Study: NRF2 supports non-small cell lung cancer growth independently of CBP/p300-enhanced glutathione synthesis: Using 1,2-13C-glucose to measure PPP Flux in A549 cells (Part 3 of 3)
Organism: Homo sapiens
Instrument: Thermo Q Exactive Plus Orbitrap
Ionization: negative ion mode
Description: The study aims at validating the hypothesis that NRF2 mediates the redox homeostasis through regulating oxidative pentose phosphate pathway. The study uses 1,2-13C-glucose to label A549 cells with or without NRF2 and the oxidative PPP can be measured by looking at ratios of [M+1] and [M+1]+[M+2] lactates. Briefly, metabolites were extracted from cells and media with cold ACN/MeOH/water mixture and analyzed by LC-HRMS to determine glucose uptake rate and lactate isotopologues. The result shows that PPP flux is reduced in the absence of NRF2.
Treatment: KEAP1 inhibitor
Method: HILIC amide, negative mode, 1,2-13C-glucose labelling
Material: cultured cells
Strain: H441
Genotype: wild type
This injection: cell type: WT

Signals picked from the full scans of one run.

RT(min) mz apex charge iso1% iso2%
2.21 284.054 2.8e5 - - -
2.22 136.862 5.1e6 - - -
2.22 114.935 3.6e6 - - -
2.22 444.770 3.7e5 - - -
2.22 158.020 3.6e5 - - -
2.22 238.049 2.8e5 - - -
2.22 213.017 7.2e5 1 13 -
2.26 281.014 3.5e5 - - -
2.27 138.859 8.1e5 - - -
2.28 243.171 4.3e5 - - -
2.28 242.961 3.8e5 - - -
2.29 192.052 3.6e5 - - -
2.30 225.064 3.5e5 - - -
2.30 79.956 4.0e5 - - -
2.30 116.933 1.0e6 - - -
2.31 248.843 2.7e5 - - -
2.32 114.935 2.2e6 - - -
2.32 158.938 1.1e6 - - -
2.32 467.161 4.5e5 - - -
2.33 282.040 2.8e5 - - -
2.34 207.029 5.7e5 - - -
2.34 247.031 5.2e5 - - -
2.35 281.036 1.9e6 - - -
2.35 136.891 3.3e6 - - -
2.35 250.072 1.2e6 1 10 -
2.35 243.062 9.3e5 1 13 -
2.35 305.010 5.4e5 - - -
2.35 248.849 3.1e5 - - -
2.36 245.034 1.5e6 - - -
2.37 248.984 5.2e5 - - -
2.37 252.069 3.9e5 - - -
2.37 135.894 1.3e6 - - -
2.37 148.027 9.1e5 - - -
2.37 350.867 8.1e5 - - -
2.37 277.978 3.8e5 - - -
2.37 249.100 3.7e5 - - -
2.37 150.024 3.3e5 - - -
2.38 61.017 3.2e6 - - -
2.38 303.013 1.2e6 1 11 -
2.39 112.050 1.7e6 1 6 -
2.39 271.041 3.1e5 - - -
2.39 304.063 3.1e5 - - -
2.39 302.066 1.0e6 - - -
2.39 278.975 8.3e5 - - -
2.39 343.224 5.5e5 1 23 -
2.39 275.982 5.3e5 - - -
2.39 172.097 2.9e5 - - -
2.40 186.025 6.9e5 - - -
2.40 112.014 3.6e5 - - -
2.41 136.891 3.7e6 - - -
2.41 253.026 4.2e5 - - -
2.41 216.964 3.0e5 - - -
2.42 324.086 4.0e5 - - -
2.42 303.069 3.3e5 - - -
2.42 348.870 4.3e6 - - -
2.42 249.977 1.5e6 - - -
2.42 253.019 4.4e5 - - -
2.42 278.938 4.3e5 - - -
2.42 209.934 3.6e5 - - -
2.42 276.978 2.0e6 - - -
2.42 254.023 1.6e6 1 17 -
2.42 254.939 1.1e6 - - -
2.42 248.987 5.3e5 - - -
2.42 222.990 4.8e5 - - -
2.42 248.846 3.6e5 - - -
2.42 342.078 3.0e5 - - -
2.42 188.022 2.9e5 - - -
2.42 132.869 2.6e5 - - -
2.43 242.983 2.6e6 - - -
2.43 158.020 1.9e6 - - -
2.43 312.909 1.7e6 1 30 -
2.43 115.014 9.6e5 - - -
2.43 398.104 4.9e5 - - -
2.43 311.912 4.3e5 - - -
2.43 301.052 4.0e5 - - -
2.43 191.057 3.3e5 - - -
2.43 234.931 8.0e5 - - -
2.43 197.056 3.0e5 - - -
2.44 252.941 2.8e6 - - -
2.44 283.052 3.1e5 - - -
2.46 357.835 1.5e6 - - -
2.46 192.060 6.2e5 - - -
2.46 302.928 4.0e5 - - -
2.46 137.986 3.3e5 - - -
2.46 185.022 2.9e5 - - -
2.47 251.945 7.3e5 - - -
2.47 188.035 6.3e5 - - -
2.47 253.942 5.9e5 - - -
2.47 249.970 5.8e5 - - -
2.47 281.055 7.9e5 - - -
2.48 190.054 3.0e6 - - -
2.48 332.916 1.5e6 1 19 -
2.48 233.051 2.8e5 - - -
2.49 61.017 2.5e6 - - -
2.49 329.923 9.5e5 - - -
2.49 314.905 7.0e5 - - -
2.49 300.968 5.0e5 - - -
2.49 236.928 3.3e5 - - -
2.50 356.915 4.0e5 - - -
2.50 231.044 2.8e5 - - -
